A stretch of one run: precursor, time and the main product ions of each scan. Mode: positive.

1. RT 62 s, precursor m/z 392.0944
98.102 ; intensité 162
130.045 ; intensité 248
146.055 ; intensité 208
149.025 ; intensité 204
159.087 ; intensité 197
167.040 ; intensité 166
170.058 ; intensité 177
188.070 ; intensité 245
194.917 ; intensité 151
214.047 ; intensité 175
230.044 ; intensité 157
230.140 ; intensité 288
243.139 ; intensité 197
259.918 ; intensité 170
307.123 ; intensité 208
309.183 ; intensité 177
332.076 ; intensité 259
392.093 ; intensité 1000

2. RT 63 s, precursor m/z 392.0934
107.048 ; intensité 240
110.073 ; intensité 194
120.080 ; intensité 214
128.108 ; intensité 270
136.076 ; intensité 258
141.100 ; intensité 242
146.060 ; intensité 380
147.066 ; intensité 274
154.051 ; intensité 200
187.054 ; intensité 196
226.027 ; intensité 207
230.043 ; intensité 256
230.138 ; intensité 539
231.081 ; intensité 251
259.063 ; intensité 251
303.101 ; intensité 217
374.085 ; intensité 249
392.097 ; intensité 1000

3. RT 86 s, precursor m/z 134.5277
49.076 ; intensité 68
94.041 ; intensité 102
105.033 ; intensité 104
107.048 ; intensité 1000
108.052 ; intensité 84
109.023 ; intensité 132
116.932 ; intensité 102
119.033 ; intensité 68
120.941 ; intensité 93

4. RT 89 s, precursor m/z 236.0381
105.033 ; intensité 650
116.049 ; intensité 200
120.082 ; intensité 272
134.061 ; intensité 295
144.044 ; intensité 274
149.018 ; intensité 295
156.971 ; intensité 213
162.054 ; intensité 1000
174.022 ; intensité 308
174.987 ; intensité 205
184.004 ; intensité 395
200.002 ; intensité 290
202.015 ; intensité 485
218.012 ; intensité 317
219.016 ; intensité 337
220.027 ; intensité 625
221.008 ; intensité 274
233.987 ; intensité 204

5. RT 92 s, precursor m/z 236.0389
105.033 ; intensité 103
116.048 ; intensité 156
134.060 ; intensité 224
144.045 ; intensité 277
146.059 ; intensité 119
162.054 ; intensité 1000
163.058 ; intensité 109
172.007 ; intensité 101
174.024 ; intensité 101
184.007 ; intensité 109
190.016 ; intensité 87
192.031 ; intensité 88
200.001 ; intensité 169
202.017 ; intensité 286
203.018 ; intensité 118
206.011 ; intensité 215
218.012 ; intensité 127
220.028 ; intensité 221

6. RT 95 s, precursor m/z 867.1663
246.006 ; intensité 29
264.018 ; intensité 34
282.028 ; intensité 65
283.032 ; intensité 12
300.040 ; intensité 11
453.060 ; intensité 1000
454.063 ; intensité 193
455.063 ; intensité 39
457.052 ; intensité 10
471.070 ; intensité 227
472.073 ; intensité 61
473.074 ; intensité 18

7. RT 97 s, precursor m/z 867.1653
246.007 ; intensité 22
264.017 ; intensité 32
282.027 ; intensité 47
453.061 ; intensité 1000
454.062 ; intensité 195
455.064 ; intensité 40
457.051 ; intensité 12
471.070 ; intensité 223
472.072 ; intensité 58

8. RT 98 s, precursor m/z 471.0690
145.074 ; intensité 343
162.055 ; intensité 530
188.071 ; intensité 818
216.115 ; intensité 310
219.969 ; intensité 321
230.040 ; intensité 492
262.012 ; intensité 1000
262.117 ; intensité 325
264.018 ; intensité 356
265.151 ; intensité 336
282.026 ; intensité 774
353.057 ; intensité 565
369.053 ; intensité 538
371.069 ; intensité 389
379.037 ; intensité 402
397.047 ; intensité 838
399.060 ; intensité 479
469.031 ; intensité 321

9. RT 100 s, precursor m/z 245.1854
116.050 ; intensité 107
134.059 ; intensité 107
144.044 ; intensité 211
162.055 ; intensité 1000
163.058 ; intensité 83
174.023 ; intensité 69
184.006 ; intensité 79
190.016 ; intensité 59
192.031 ; intensité 89
200.002 ; intensité 67
202.017 ; intensité 146
206.012 ; intensité 152
210.043 ; intensité 83
218.012 ; intensité 61
220.028 ; intensité 160
224.023 ; intensité 63
236.022 ; intensité 78
238.037 ; intensité 112

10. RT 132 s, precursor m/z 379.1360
130.064 ; intensité 104
163.044 ; intensité 104
176.071 ; intensité 121
200.128 ; intensité 143
204.091 ; intensité 233
206.115 ; intensité 180
216.088 ; intensité 1000
217.092 ; intensité 259
218.102 ; intensité 167
230.104 ; intensité 213
234.122 ; intensité 256
240.087 ; intensité 312
241.087 ; intensité 146
246.099 ; intensité 211
247.096 ; intensité 120
258.097 ; intensité 130
286.093 ; intensité 321
287.091 ; intensité 103

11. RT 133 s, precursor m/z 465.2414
110.070 ; intensité 165
111.062 ; intensité 139
164.079 ; intensité 332
182.040 ; intensité 221
191.094 ; intensité 631
205.048 ; intensité 280
208.069 ; intensité 260
209.103 ; intensité 520
237.097 ; intensité 1000
238.096 ; intensité 165
251.050 ; intensité 152
264.014 ; intensité 139
322.182 ; intensité 187
345.213 ; intensité 147
350.186 ; intensité 382
351.174 ; intensité 139
389.153 ; intensité 143
465.242 ; intensité 161

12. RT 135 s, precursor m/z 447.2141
99.047 ; intensité 93
110.071 ; intensité 107
136.076 ; intensité 213
143.117 ; intensité 101
145.029 ; intensité 269
146.033 ; intensité 102
147.042 ; intensité 127
148.061 ; intensité 95
153.070 ; intensité 125
177.054 ; intensité 1000
192.104 ; intensité 91
199.113 ; intensité 93
233.100 ; intensité 91
245.069 ; intensité 100
253.080 ; intensité 97
333.157 ; intensité 104
359.121 ; intensité 93
431.180 ; intensité 104

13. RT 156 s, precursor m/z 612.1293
146.061 ; intensité 62
192.064 ; intensité 50
215.140 ; intensité 51
230.012 ; intensité 380
248.023 ; intensité 586
249.023 ; intensité 174
266.033 ; intensité 684
267.039 ; intensité 137
273.084 ; intensité 51
284.044 ; intensité 124
300.135 ; intensité 50
326.098 ; intensité 62
421.070 ; intensité 1000
422.073 ; intensité 453
423.077 ; intensité 116
437.063 ; intensité 46
439.080 ; intensité 214
440.082 ; intensité 50

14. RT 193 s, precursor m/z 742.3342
110.071 ; intensité 254
204.084 ; intensité 185
217.133 ; intensité 581
227.102 ; intensité 500
232.072 ; intensité 324
245.126 ; intensité 1000
329.128 ; intensité 585
329.165 ; intensité 186
330.216 ; intensité 190
340.184 ; intensité 232
358.213 ; intensité 341
415.219 ; intensité 240
454.225 ; intensité 190
476.197 ; intensité 401
529.261 ; intensité 328
530.267 ; intensité 316
589.277 ; intensité 372
742.343 ; intensité 303

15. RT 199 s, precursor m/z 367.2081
103.052 ; intensité 153
107.049 ; intensité 159
116.069 ; intensité 220
120.081 ; intensité 414
130.064 ; intensité 186
131.083 ; intensité 156
137.058 ; intensité 159
144.079 ; intensité 160
162.093 ; intensité 175
173.128 ; intensité 343
176.070 ; intensité 171
187.120 ; intensité 156
194.128 ; intensité 166
207.110 ; intensité 400
215.100 ; intensité 157
241.072 ; intensité 178
365.203 ; intensité 154
367.208 ; intensité 1000

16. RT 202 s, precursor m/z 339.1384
120.080 ; intensité 739
132.080 ; intensité 345
154.021 ; intensité 441
163.055 ; intensité 390
170.072 ; intensité 537
172.028 ; intensité 825
180.084 ; intensité 469
187.073 ; intensité 408
190.036 ; intensité 422
205.086 ; intensité 375
216.082 ; intensité 374
222.103 ; intensité 365
228.102 ; intensité 386
237.088 ; intensité 418
244.096 ; intensité 398
245.104 ; intensité 1000
253.084 ; intensité 408
319.096 ; intensité 759

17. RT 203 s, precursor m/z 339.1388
98.976 ; intensité 362
116.072 ; intensité 592
120.081 ; intensité 402
146.058 ; intensité 297
154.016 ; intensité 432
172.028 ; intensité 568
177.076 ; intensité 382
182.048 ; intensité 668
190.042 ; intensité 432
201.052 ; intensité 295
205.085 ; intensité 539
208.046 ; intensité 439
228.100 ; intensité 834
236.098 ; intensité 299
245.103 ; intensité 1000
265.089 ; intensité 554
292.086 ; intensité 310
319.092 ; intensité 338

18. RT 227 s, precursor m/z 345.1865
116.071 ; intensité 23
120.081 ; intensité 20
136.064 ; intensité 20
137.059 ; intensité 17
143.087 ; intensité 20
154.016 ; intensité 23
159.116 ; intensité 24
172.027 ; intensité 39
190.037 ; intensité 19
201.093 ; intensité 15
207.095 ; intensité 53
215.122 ; intensité 29
224.064 ; intensité 17
264.126 ; intensité 24
273.167 ; intensité 1000
274.170 ; intensité 117
275.170 ; intensité 23
345.188 ; intensité 758

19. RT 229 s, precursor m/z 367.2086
85.957 ; intensité 209
114.053 ; intensité 186
121.102 ; intensité 269
132.082 ; intensité 215
136.077 ; intensité 194
144.104 ; intensité 184
172.039 ; intensité 214
172.077 ; intensité 178
188.111 ; intensité 204
191.111 ; intensité 188
196.059 ; intensité 257
211.121 ; intensité 298
239.177 ; intensité 223
285.185 ; intensité 220
343.133 ; intensité 180
351.215 ; intensité 191
365.193 ; intensité 377
367.207 ; intensité 1000

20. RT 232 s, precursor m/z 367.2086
107.090 ; intensité 117
110.070 ; intensité 158
120.080 ; intensité 123
131.088 ; intensité 101
147.114 ; intensité 103
155.082 ; intensité 95
162.093 ; intensité 100
164.071 ; intensité 88
177.093 ; intensité 88
199.069 ; intensité 99
212.082 ; intensité 99
213.084 ; intensité 128
285.178 ; intensité 97
314.210 ; intensité 89
323.064 ; intensité 101
365.131 ; intensité 96
365.189 ; intensité 293
367.208 ; intensité 1000

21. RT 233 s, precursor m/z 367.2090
93.067 ; intensité 113
120.081 ; intensité 142
134.063 ; intensité 83
135.080 ; intensité 90
148.075 ; intensité 87
162.050 ; intensité 94
181.100 ; intensité 108
189.091 ; intensité 120
207.115 ; intensité 97
250.138 ; intensité 100
251.110 ; intensité 89
252.135 ; intensité 97
285.133 ; intensité 98
332.220 ; intensité 90
349.166 ; intensité 97
351.205 ; intensité 81
365.183 ; intensité 118
367.206 ; intensité 1000

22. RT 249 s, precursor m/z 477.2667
120.081 ; intensité 46
187.146 ; intensité 56
229.073 ; intensité 63
247.086 ; intensité 65
272.037 ; intensité 78
273.096 ; intensité 50
333.171 ; intensité 50
334.176 ; intensité 42
351.184 ; intensité 139
352.185 ; intensité 87
369.192 ; intensité 75
370.197 ; intensité 47
405.245 ; intensité 884
406.249 ; intensité 180
407.247 ; intensité 76
451.168 ; intensité 52
475.270 ; intensité 59
477.267 ; intensité 1000

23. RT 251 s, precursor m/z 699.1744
130.064 ; intensité 17
177.053 ; intensité 26
179.069 ; intensité 21
180.102 ; intensité 18
205.016 ; intensité 17
281.172 ; intensité 21
319.225 ; intensité 17
351.053 ; intensité 18
353.095 ; intensité 23
367.207 ; intensité 20
369.063 ; intensité 1000
369.212 ; intensité 21
370.066 ; intensité 187
371.065 ; intensité 28
387.074 ; intensité 782
388.078 ; intensité 173
433.162 ; intensité 20
451.161 ; intensité 20

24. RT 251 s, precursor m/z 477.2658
86.098 ; intensité 49
120.080 ; intensité 42
177.127 ; intensité 40
180.101 ; intensité 50
211.066 ; intensité 49
229.073 ; intensité 56
249.110 ; intensité 57
253.112 ; intensité 47
263.132 ; intensité 41
333.173 ; intensité 60
351.182 ; intensité 91
352.188 ; intensité 62
369.189 ; intensité 112
405.245 ; intensité 832
406.246 ; intensité 167
407.248 ; intensité 52
475.273 ; intensité 106
477.268 ; intensité 1000

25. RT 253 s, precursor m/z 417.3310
95.085 ; intensité 540
105.072 ; intensité 482
117.076 ; intensité 556
145.101 ; intensité 514
175.118 ; intensité 505
205.084 ; intensité 505
228.158 ; intensité 511
273.163 ; intensité 923
294.135 ; intensité 965
297.122 ; intensité 610
301.210 ; intensité 530
319.222 ; intensité 977
345.184 ; intensité 959
364.283 ; intensité 623
381.311 ; intensité 578
399.322 ; intensité 533
400.301 ; intensité 843
417.329 ; intensité 1000

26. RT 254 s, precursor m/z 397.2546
93.071 ; intensité 111
130.062 ; intensité 103
131.070 ; intensité 114
145.064 ; intensité 143
145.099 ; intensité 140
166.059 ; intensité 96
173.130 ; intensité 124
175.074 ; intensité 124
177.055 ; intensité 155
206.122 ; intensité 117
272.125 ; intensité 118
318.120 ; intensité 102
353.204 ; intensité 98
361.284 ; intensité 156
377.222 ; intensité 124
377.279 ; intensité 137
395.239 ; intensité 775
397.254 ; intensité 1000

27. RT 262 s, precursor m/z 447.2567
88.022 ; intensité 29
119.088 ; intensité 22
134.027 ; intensité 44
136.062 ; intensité 33
143.084 ; intensité 24
149.128 ; intensité 25
163.151 ; intensité 28
177.054 ; intensité 54
177.132 ; intensité 25
180.103 ; intensité 25
287.158 ; intensité 36
287.198 ; intensité 24
317.194 ; intensité 27
375.234 ; intensité 1000
376.236 ; intensité 148
377.242 ; intensité 57
445.257 ; intensité 32
447.256 ; intensité 885

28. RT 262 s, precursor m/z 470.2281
138.057 ; intensité 71
145.100 ; intensité 135
147.116 ; intensité 84
149.131 ; intensité 81
151.114 ; intensité 76
188.142 ; intensité 74
235.163 ; intensité 98
247.085 ; intensité 83
289.080 ; intensité 75
331.158 ; intensité 92
335.211 ; intensité 107
345.143 ; intensité 1000
346.144 ; intensité 337
349.172 ; intensité 105
351.182 ; intensité 145
367.180 ; intensité 125
369.193 ; intensité 123
467.300 ; intensité 100

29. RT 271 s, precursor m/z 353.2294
80.057 ; intensité 45
93.069 ; intensité 64
95.052 ; intensité 41
105.072 ; intensité 76
109.103 ; intensité 62
121.099 ; intensité 56
127.113 ; intensité 53
145.102 ; intensité 52
152.042 ; intensité 61
159.078 ; intensité 55
173.131 ; intensité 91
180.101 ; intensité 73
189.089 ; intensité 54
204.078 ; intensité 46
225.105 ; intensité 55
239.094 ; intensité 47
351.211 ; intensité 105
353.229 ; intensité 1000

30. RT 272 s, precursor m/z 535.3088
109.062 ; intensité 35
147.043 ; intensité 36
147.117 ; intensité 67
157.099 ; intensité 37
165.056 ; intensité 40
177.057 ; intensité 57
179.116 ; intensité 33
255.112 ; intensité 41
301.108 ; intensité 34
353.096 ; intensité 31
461.336 ; intensité 46
463.286 ; intensité 499
464.291 ; intensité 125
477.300 ; intensité 53
532.348 ; intensité 36
533.347 ; intensité 71
533.377 ; intensité 82
535.307 ; intensité 1000

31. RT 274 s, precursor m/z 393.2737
93.070 ; intensité 423
107.087 ; intensité 541
117.070 ; intensité 374
121.101 ; intensité 454
131.085 ; intensité 486
133.063 ; intensité 466
133.100 ; intensité 459
143.083 ; intensité 452
145.063 ; intensité 635
147.082 ; intensité 579
151.073 ; intensité 428
159.082 ; intensité 410
173.095 ; intensité 459
201.090 ; intensité 546
225.162 ; intensité 414
271.167 ; intensité 753
342.242 ; intensité 682
377.226 ; intensité 1000

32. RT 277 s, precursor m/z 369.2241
105.069 ; intensité 131
110.071 ; intensité 74
119.086 ; intensité 97
121.099 ; intensité 67
133.102 ; intensité 142
135.118 ; intensité 82
147.115 ; intensité 78
151.107 ; intensité 66
157.100 ; intensité 112
159.117 ; intensité 77
171.121 ; intensité 88
199.148 ; intensité 122
237.168 ; intensité 78
253.188 ; intensité 66
353.185 ; intensité 84
355.255 ; intensité 107
367.209 ; intensité 95
369.222 ; intensité 1000

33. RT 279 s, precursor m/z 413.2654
91.056 ; intensité 206
107.086 ; intensité 264
120.083 ; intensité 213
123.117 ; intensité 180
131.085 ; intensité 172
135.115 ; intensité 194
138.053 ; intensité 172
145.104 ; intensité 200
151.073 ; intensité 172
173.060 ; intensité 183
187.082 ; intensité 200
196.115 ; intensité 177
203.118 ; intensité 195
228.104 ; intensité 188
231.093 ; intensité 195
333.199 ; intensité 219
411.233 ; intensité 195
413.267 ; intensité 1000

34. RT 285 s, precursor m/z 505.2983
123.080 ; intensité 39
147.116 ; intensité 40
159.115 ; intensité 40
171.117 ; intensité 30
213.163 ; intensité 30
225.160 ; intensité 26
255.168 ; intensité 33
313.210 ; intensité 27
340.157 ; intensité 24
375.236 ; intensité 33
433.277 ; intensité 654
434.280 ; intensité 148
435.275 ; intensité 45
445.154 ; intensité 41
447.294 ; intensité 28
503.230 ; intensité 26
503.331 ; intensité 73
505.298 ; intensité 1000

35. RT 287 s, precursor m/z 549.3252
110.070 ; intensité 19
177.053 ; intensité 37
183.117 ; intensité 19
184.074 ; intensité 31
214.043 ; intensité 19
233.089 ; intensité 18
257.189 ; intensité 20
273.166 ; intensité 34
301.152 ; intensité 21
351.184 ; intensité 26
361.219 ; intensité 19
455.313 ; intensité 18
477.303 ; intensité 496
478.309 ; intensité 168
479.309 ; intensité 32
531.327 ; intensité 23
547.358 ; intensité 145
549.324 ; intensité 1000

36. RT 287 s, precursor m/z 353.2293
93.070 ; intensité 366
105.068 ; intensité 323
119.084 ; intensité 184
123.080 ; intensité 197
133.101 ; intensité 396
135.115 ; intensité 322
142.075 ; intensité 176
145.099 ; intensité 190
147.116 ; intensité 204
149.129 ; intensité 185
171.116 ; intensité 217
173.133 ; intensité 241
185.136 ; intensité 212
212.147 ; intensité 201
213.050 ; intensité 179
213.162 ; intensité 181
351.220 ; intensité 184
353.228 ; intensité 1000

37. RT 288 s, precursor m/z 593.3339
271.147 ; intensité 31
285.159 ; intensité 38
299.137 ; intensité 37
301.105 ; intensité 33
325.153 ; intensité 28
343.164 ; intensité 538
344.171 ; intensité 1000
345.175 ; intensité 227
346.181 ; intensité 34
466.234 ; intensité 102
468.249 ; intensité 202
469.253 ; intensité 181
470.262 ; intensité 52
471.260 ; intensité 26
521.328 ; intensité 122
522.333 ; intensité 35
591.316 ; intensité 65
593.340 ; intensité 503

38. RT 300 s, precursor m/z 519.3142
197.107 ; intensité 10
197.127 ; intensité 9
215.116 ; intensité 13
328.198 ; intensité 11
389.250 ; intensité 11
447.293 ; intensité 691
448.296 ; intensité 165
449.297 ; intensité 30
517.348 ; intensité 13
519.314 ; intensité 1000

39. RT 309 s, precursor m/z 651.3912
135.119 ; intensité 43
177.053 ; intensité 80
203.179 ; intensité 40
279.234 ; intensité 32
293.212 ; intensité 32
319.225 ; intensité 39
335.189 ; intensité 33
337.235 ; intensité 148
368.187 ; intensité 35
393.188 ; intensité 36
469.264 ; intensité 36
487.272 ; intensité 78
567.232 ; intensité 44
579.369 ; intensité 207
580.375 ; intensité 64
585.240 ; intensité 47
648.388 ; intensité 44
651.391 ; intensité 1000

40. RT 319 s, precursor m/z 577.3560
120.080 ; intensité 11
158.097 ; intensité 10
169.133 ; intensité 10
176.108 ; intensité 25
188.143 ; intensité 13
245.163 ; intensité 19
263.138 ; intensité 17
273.158 ; intensité 8
289.190 ; intensité 62
290.193 ; intensité 11
317.185 ; intensité 26
447.294 ; intensité 8
464.245 ; intensité 10
505.335 ; intensité 480
506.337 ; intensité 112
507.338 ; intensité 24
508.340 ; intensité 9
577.356 ; intensité 1000

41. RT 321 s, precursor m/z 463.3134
123.119 ; intensité 68
153.060 ; intensité 55
159.113 ; intensité 80
161.093 ; intensité 56
161.133 ; intensité 62
169.098 ; intensité 83
177.057 ; intensité 59
185.072 ; intensité 64
185.132 ; intensité 72
243.092 ; intensité 61
269.190 ; intensité 61
295.162 ; intensité 61
337.216 ; intensité 71
447.296 ; intensité 55
460.285 ; intensité 96
461.254 ; intensité 78
461.301 ; intensité 105
463.312 ; intensité 1000

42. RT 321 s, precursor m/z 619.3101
131.072 ; intensité 151
230.041 ; intensité 440
291.933 ; intensité 160
293.218 ; intensité 138
320.190 ; intensité 127
331.949 ; intensité 174
351.962 ; intensité 148
363.161 ; intensité 130
455.981 ; intensité 229
476.252 ; intensité 215
477.990 ; intensité 163
478.983 ; intensité 129
522.257 ; intensité 130
540.004 ; intensité 743
549.359 ; intensité 1000
558.020 ; intensité 216
617.399 ; intensité 126
619.309 ; intensité 713

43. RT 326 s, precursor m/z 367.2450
105.088 ; intensité 46
107.084 ; intensité 64
145.055 ; intensité 47
145.099 ; intensité 68
173.131 ; intensité 91
175.147 ; intensité 55
189.129 ; intensité 55
208.051 ; intensité 47
229.076 ; intensité 47
275.065 ; intensité 50
293.188 ; intensité 60
316.862 ; intensité 53
324.166 ; intensité 49
350.307 ; intensité 52
351.336 ; intensité 74
365.229 ; intensité 117
365.258 ; intensité 61
367.245 ; intensité 1000

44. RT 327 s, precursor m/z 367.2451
83.086 ; intensité 71
91.056 ; intensité 66
95.085 ; intensité 99
108.053 ; intensité 76
109.103 ; intensité 109
119.081 ; intensité 64
133.104 ; intensité 72
137.022 ; intensité 71
146.098 ; intensité 72
157.104 ; intensité 69
166.926 ; intensité 78
175.145 ; intensité 82
281.105 ; intensité 83
333.255 ; intensité 83
334.304 ; intensité 156
355.213 ; intensité 67
365.260 ; intensité 103
367.243 ; intensité 1000

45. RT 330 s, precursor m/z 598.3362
146.060 ; intensité 96
162.055 ; intensité 1000
163.057 ; intensité 134
180.101 ; intensité 55
181.107 ; intensité 33
190.049 ; intensité 433
191.053 ; intensité 56
199.146 ; intensité 19
208.060 ; intensité 573
209.063 ; intensité 80
210.068 ; intensité 24
319.241 ; intensité 22
337.250 ; intensité 26
341.184 ; intensité 19
353.242 ; intensité 23
355.262 ; intensité 71
356.265 ; intensité 35
457.255 ; intensité 37

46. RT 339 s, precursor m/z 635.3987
246.041 ; intensité 7
325.229 ; intensité 6
335.217 ; intensité 6
337.235 ; intensité 19
353.200 ; intensité 8
371.210 ; intensité 6
385.217 ; intensité 7
443.256 ; intensité 7
505.330 ; intensité 5
563.378 ; intensité 311
564.379 ; intensité 98
565.383 ; intensité 16
635.399 ; intensité 1000

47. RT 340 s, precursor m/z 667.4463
162.054 ; intensité 38
231.091 ; intensité 87
335.191 ; intensité 73
337.237 ; intensité 127
338.232 ; intensité 44
351.184 ; intensité 102
351.211 ; intensité 65
353.199 ; intensité 1000
354.203 ; intensité 192
355.179 ; intensité 79
355.205 ; intensité 57
358.281 ; intensité 46
359.216 ; intensité 70
369.195 ; intensité 85
371.210 ; intensité 689
372.213 ; intensité 141
373.219 ; intensité 63
665.429 ; intensité 58

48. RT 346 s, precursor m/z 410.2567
109.102 ; intensité 407
111.083 ; intensité 430
133.102 ; intensité 487
145.101 ; intensité 979
147.116 ; intensité 795
161.131 ; intensité 464
173.131 ; intensité 639
185.132 ; intensité 437
201.163 ; intensité 759
245.149 ; intensité 462
251.187 ; intensité 411
309.255 ; intensité 526
325.253 ; intensité 1000
326.253 ; intensité 446
353.245 ; intensité 632
355.261 ; intensité 607
371.255 ; intensité 568
400.247 ; intensité 405

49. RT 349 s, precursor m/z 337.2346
95.085 ; intensité 156
119.086 ; intensité 131
123.080 ; intensité 124
124.116 ; intensité 125
139.108 ; intensité 150
140.992 ; intensité 131
149.098 ; intensité 129
162.092 ; intensité 122
171.113 ; intensité 137
175.114 ; intensité 122
188.032 ; intensité 131
213.084 ; intensité 131
225.131 ; intensité 146
249.111 ; intensité 129
255.159 ; intensité 124
282.029 ; intensité 168
335.222 ; intensité 203
337.235 ; intensité 1000

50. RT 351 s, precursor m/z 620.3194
162.055 ; intensité 25
208.063 ; intensité 28
230.042 ; intensité 1000
231.046 ; intensité 119
232.047 ; intensité 22
355.262 ; intensité 46
356.266 ; intensité 17
393.970 ; intensité 18
413.266 ; intensité 283
414.269 ; intensité 66
429.232 ; intensité 18
431.276 ; intensité 44
445.231 ; intensité 23
455.990 ; intensité 17
477.989 ; intensité 25
540.007 ; intensité 46
558.011 ; intensité 39
620.320 ; intensité 601

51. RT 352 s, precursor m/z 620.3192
125.994 ; intensité 17
208.057 ; intensité 24
230.041 ; intensité 1000
231.045 ; intensité 122
232.045 ; intensité 40
289.939 ; intensité 30
337.233 ; intensité 25
355.260 ; intensité 43
356.262 ; intensité 23
413.266 ; intensité 295
413.973 ; intensité 20
414.268 ; intensité 95
415.270 ; intensité 25
431.271 ; intensité 33
477.986 ; intensité 33
540.006 ; intensité 123
558.012 ; intensité 45
620.318 ; intensité 687

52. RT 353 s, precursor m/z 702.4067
116.070 ; intensité 48
158.117 ; intensité 29
229.154 ; intensité 106
243.147 ; intensité 39
287.173 ; intensité 155
297.158 ; intensité 32
315.170 ; intensité 40
333.180 ; intensité 1000
334.183 ; intensité 184
335.186 ; intensité 51
355.266 ; intensité 26
361.174 ; intensité 38
362.268 ; intensité 26
402.237 ; intensité 39
446.266 ; intensité 41
474.258 ; intensité 127
475.261 ; intensité 33
587.343 ; intensité 63

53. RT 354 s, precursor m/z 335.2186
79.057 ; intensité 88
91.056 ; intensité 83
107.082 ; intensité 134
135.118 ; intensité 126
139.035 ; intensité 96
139.079 ; intensité 101
145.072 ; intensité 98
147.114 ; intensité 120
148.054 ; intensité 86
151.074 ; intensité 124
175.091 ; intensité 88
179.021 ; intensité 105
217.102 ; intensité 85
227.190 ; intensité 87
237.974 ; intensité 135
246.004 ; intensité 84
264.022 ; intensité 177
335.218 ; intensité 1000

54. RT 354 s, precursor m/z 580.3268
145.104 ; intensité 42
146.059 ; intensité 1000
147.063 ; intensité 61
161.133 ; intensité 56
162.054 ; intensité 173
174.054 ; intensité 455
175.057 ; intensité 77
190.049 ; intensité 234
192.065 ; intensité 527
193.070 ; intensité 42
195.137 ; intensité 47
208.061 ; intensité 123
271.180 ; intensité 61
272.185 ; intensité 45
335.220 ; intensité 50
355.262 ; intensité 323
356.268 ; intensité 95
357.277 ; intensité 43

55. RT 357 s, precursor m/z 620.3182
230.041 ; intensité 1000
231.047 ; intensité 93
259.160 ; intensité 40
289.945 ; intensité 43
352.944 ; intensité 51
355.258 ; intensité 40
389.207 ; intensité 41
413.264 ; intensité 210
413.977 ; intensité 45
414.267 ; intensité 68
415.971 ; intensité 81
455.990 ; intensité 70
475.989 ; intensité 46
477.992 ; intensité 112
540.005 ; intensité 225
558.018 ; intensité 88
618.373 ; intensité 43
620.320 ; intensité 525

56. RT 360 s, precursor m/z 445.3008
121.101 ; intensité 64
145.093 ; intensité 36
147.113 ; intensité 42
149.138 ; intensité 35
153.102 ; intensité 47
159.117 ; intensité 55
174.130 ; intensité 94
175.129 ; intensité 36
191.106 ; intensité 59
201.094 ; intensité 36
235.103 ; intensité 40
269.191 ; intensité 44
287.208 ; intensité 39
306.276 ; intensité 48
397.184 ; intensité 37
410.256 ; intensité 42
431.251 ; intensité 48
445.301 ; intensité 1000

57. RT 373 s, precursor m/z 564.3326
125.062 ; intensité 144
146.060 ; intensité 1000
147.065 ; intensité 212
174.053 ; intensité 439
177.127 ; intensité 171
192.067 ; intensité 389
227.145 ; intensité 180
335.219 ; intensité 169
355.260 ; intensité 906
356.267 ; intensité 200
357.281 ; intensité 152
431.242 ; intensité 158
447.236 ; intensité 159
527.333 ; intensité 141
527.835 ; intensité 183
561.382 ; intensité 150
562.320 ; intensité 178
564.332 ; intensité 143

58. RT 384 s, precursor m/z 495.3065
105.072 ; intensité 81
120.080 ; intensité 84
130.066 ; intensité 143
175.110 ; intensité 66
184.072 ; intensité 189
188.142 ; intensité 370
189.149 ; intensité 110
205.084 ; intensité 69
222.128 ; intensité 1000
223.131 ; intensité 168
313.212 ; intensité 96
335.211 ; intensité 265
336.214 ; intensité 110
347.234 ; intensité 81
355.273 ; intensité 69
481.329 ; intensité 75
493.298 ; intensité 74
495.306 ; intensité 467

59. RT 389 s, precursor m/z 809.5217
251.138 ; intensité 9
268.136 ; intensité 9
321.222 ; intensité 9
335.216 ; intensité 17
351.249 ; intensité 23
369.195 ; intensité 10
460.215 ; intensité 9
477.249 ; intensité 8
479.279 ; intensité 11
480.266 ; intensité 10
483.302 ; intensité 11
495.341 ; intensité 10
643.632 ; intensité 9
737.499 ; intensité 75
737.584 ; intensité 12
738.511 ; intensité 15
807.013 ; intensité 9
809.522 ; intensité 1000

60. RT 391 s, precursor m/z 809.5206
214.086 ; intensité 6
279.229 ; intensité 7
308.293 ; intensité 7
335.217 ; intensité 10
351.249 ; intensité 16
359.195 ; intensité 7
385.223 ; intensité 6
479.292 ; intensité 8
480.289 ; intensité 8
481.200 ; intensité 7
481.318 ; intensité 9
633.819 ; intensité 6
676.451 ; intensité 6
737.499 ; intensité 90
738.510 ; intensité 30
739.504 ; intensité 8
806.561 ; intensité 6
809.521 ; intensité 1000

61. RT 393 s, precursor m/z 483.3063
111.083 ; intensité 95
121.100 ; intensité 118
135.114 ; intensité 93
144.089 ; intensité 110
231.143 ; intensité 92
302.890 ; intensité 106
308.293 ; intensité 344
309.301 ; intensité 105
311.191 ; intensité 103
313.215 ; intensité 118
333.241 ; intensité 122
334.245 ; intensité 120
351.252 ; intensité 105
385.195 ; intensité 117
391.172 ; intensité 96
427.278 ; intensité 99
481.325 ; intensité 724
483.306 ; intensité 1000

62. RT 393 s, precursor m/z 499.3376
104.110 ; intensité 28
161.103 ; intensité 29
184.073 ; intensité 75
185.073 ; intensité 41
195.000 ; intensité 33
198.970 ; intensité 27
206.105 ; intensité 29
266.112 ; intensité 29
278.070 ; intensité 27
305.143 ; intensité 27
324.903 ; intensité 28
339.255 ; intensité 29
353.338 ; intensité 29
465.283 ; intensité 28
483.310 ; intensité 29
496.327 ; intensité 47
497.324 ; intensité 107
499.338 ; intensité 1000

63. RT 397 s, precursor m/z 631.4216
90.980 ; intensité 37
130.082 ; intensité 34
159.131 ; intensité 37
162.057 ; intensité 33
230.041 ; intensité 124
317.177 ; intensité 587
318.181 ; intensité 129
319.222 ; intensité 39
333.149 ; intensité 54
335.189 ; intensité 1000
336.191 ; intensité 168
337.195 ; intensité 39
339.202 ; intensité 38
353.199 ; intensité 685
354.201 ; intensité 143
427.281 ; intensité 145
563.289 ; intensité 35
595.401 ; intensité 56

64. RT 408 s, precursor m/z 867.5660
132.085 ; intensité 12
189.047 ; intensité 22
355.224 ; intensité 20
425.264 ; intensité 29
427.283 ; intensité 16
464.310 ; intensité 14
465.298 ; intensité 28
466.303 ; intensité 17
467.236 ; intensité 17
467.310 ; intensité 23
469.328 ; intensité 18
479.184 ; intensité 13
569.317 ; intensité 13
570.342 ; intensité 14
795.538 ; intensité 60
796.553 ; intensité 28
865.519 ; intensité 18
867.565 ; intensité 1000

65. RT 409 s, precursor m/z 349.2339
95.085 ; intensité 115
116.986 ; intensité 132
145.069 ; intensité 112
150.061 ; intensité 117
166.995 ; intensité 154
175.154 ; intensité 123
189.961 ; intensité 120
200.127 ; intensité 107
202.174 ; intensité 109
205.139 ; intensité 101
219.120 ; intensité 101
253.057 ; intensité 104
257.160 ; intensité 113
262.920 ; intensité 127
282.918 ; intensité 107
315.748 ; intensité 103
333.175 ; intensité 234
349.234 ; intensité 1000

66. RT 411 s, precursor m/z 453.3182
91.056 ; intensité 49
93.070 ; intensité 70
115.037 ; intensité 135
119.088 ; intensité 48
147.116 ; intensité 56
172.116 ; intensité 59
175.101 ; intensité 46
203.103 ; intensité 55
219.095 ; intensité 45
257.195 ; intensité 46
264.153 ; intensité 48
309.169 ; intensité 57
337.208 ; intensité 58
355.157 ; intensité 53
355.215 ; intensité 120
361.271 ; intensité 79
369.188 ; intensité 80
453.317 ; intensité 1000

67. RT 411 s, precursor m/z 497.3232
91.054 ; intensité 38
105.070 ; intensité 24
109.102 ; intensité 33
123.115 ; intensité 23
124.039 ; intensité 31
135.120 ; intensité 42
162.139 ; intensité 27
263.090 ; intensité 29
269.100 ; intensité 24
327.189 ; intensité 24
337.113 ; intensité 24
337.214 ; intensité 24
369.203 ; intensité 28
381.850 ; intensité 25
479.306 ; intensité 31
480.313 ; intensité 30
495.306 ; intensité 65
497.323 ; intensité 1000

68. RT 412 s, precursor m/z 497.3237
95.091 ; intensité 31
103.058 ; intensité 34
117.072 ; intensité 33
119.088 ; intensité 52
131.070 ; intensité 34
151.112 ; intensité 50
176.108 ; intensité 32
203.182 ; intensité 35
247.801 ; intensité 31
327.174 ; intensité 33
333.172 ; intensité 40
455.307 ; intensité 31
455.825 ; intensité 31
462.328 ; intensité 33
477.306 ; intensité 49
494.336 ; intensité 44
495.305 ; intensité 92
497.324 ; intensité 1000

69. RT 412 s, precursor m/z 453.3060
105.070 ; intensité 46
115.037 ; intensité 75
119.086 ; intensité 74
149.095 ; intensité 124
164.087 ; intensité 50
175.151 ; intensité 69
215.255 ; intensité 46
240.079 ; intensité 48
266.036 ; intensité 53
284.291 ; intensité 52
317.212 ; intensité 53
317.246 ; intensité 123
318.248 ; intensité 46
327.191 ; intensité 62
337.202 ; intensité 85
355.216 ; intensité 51
391.314 ; intensité 58
453.300 ; intensité 1000

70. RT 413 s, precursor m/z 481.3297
95.089 ; intensité 55
124.999 ; intensité 44
131.082 ; intensité 42
143.089 ; intensité 63
184.072 ; intensité 62
289.212 ; intensité 59
310.314 ; intensité 50
317.242 ; intensité 88
343.224 ; intensité 49
397.271 ; intensité 113
402.362 ; intensité 43
445.289 ; intensité 56
446.775 ; intensité 42
463.315 ; intensité 56
479.270 ; intensité 49
479.313 ; intensité 58
479.359 ; intensité 62
481.327 ; intensité 1000

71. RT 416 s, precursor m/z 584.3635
123.080 ; intensité 64
143.087 ; intensité 66
159.114 ; intensité 61
165.122 ; intensité 62
201.105 ; intensité 72
207.140 ; intensité 64
209.100 ; intensité 64
260.137 ; intensité 91
286.191 ; intensité 63
296.058 ; intensité 68
321.198 ; intensité 86
423.954 ; intensité 65
547.386 ; intensité 62
548.351 ; intensité 559
548.854 ; intensité 305
549.370 ; intensité 70
582.406 ; intensité 63
584.362 ; intensité 1000

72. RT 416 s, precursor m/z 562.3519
119.090 ; intensité 87
174.054 ; intensité 86
203.103 ; intensité 86
215.935 ; intensité 65
223.137 ; intensité 72
295.214 ; intensité 88
335.124 ; intensité 76
351.183 ; intensité 75
361.203 ; intensité 70
432.826 ; intensité 67
457.303 ; intensité 65
461.265 ; intensité 79
497.314 ; intensité 70
526.338 ; intensité 667
526.843 ; intensité 245
527.341 ; intensité 135
559.318 ; intensité 68
562.351 ; intensité 1000

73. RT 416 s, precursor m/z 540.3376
144.104 ; intensité 85
164.116 ; intensité 70
230.123 ; intensité 95
243.146 ; intensité 81
283.226 ; intensité 85
300.780 ; intensité 70
302.140 ; intensité 84
331.226 ; intensité 77
395.258 ; intensité 85
415.252 ; intensité 74
449.262 ; intensité 94
504.279 ; intensité 75
504.327 ; intensité 625
504.395 ; intensité 81
504.829 ; intensité 412
505.326 ; intensité 191
505.831 ; intensité 149
540.337 ; intensité 1000

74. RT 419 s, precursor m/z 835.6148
149.029 ; intensité 10
226.951 ; intensité 11
371.294 ; intensité 20
372.307 ; intensité 14
417.196 ; intensité 10
425.277 ; intensité 40
426.277 ; intensité 14
427.288 ; intensité 39
428.290 ; intensité 16
429.302 ; intensité 1000
430.304 ; intensité 316
431.103 ; intensité 10
431.313 ; intensité 74
432.319 ; intensité 17
433.264 ; intensité 11
447.312 ; intensité 135
448.318 ; intensité 39

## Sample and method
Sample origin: Mus musculus
Mass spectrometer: maXis
Treatment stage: Post-treatment
Material: feces
Time: day after treatment: d18
Treatment: drinking water only (control)
Method: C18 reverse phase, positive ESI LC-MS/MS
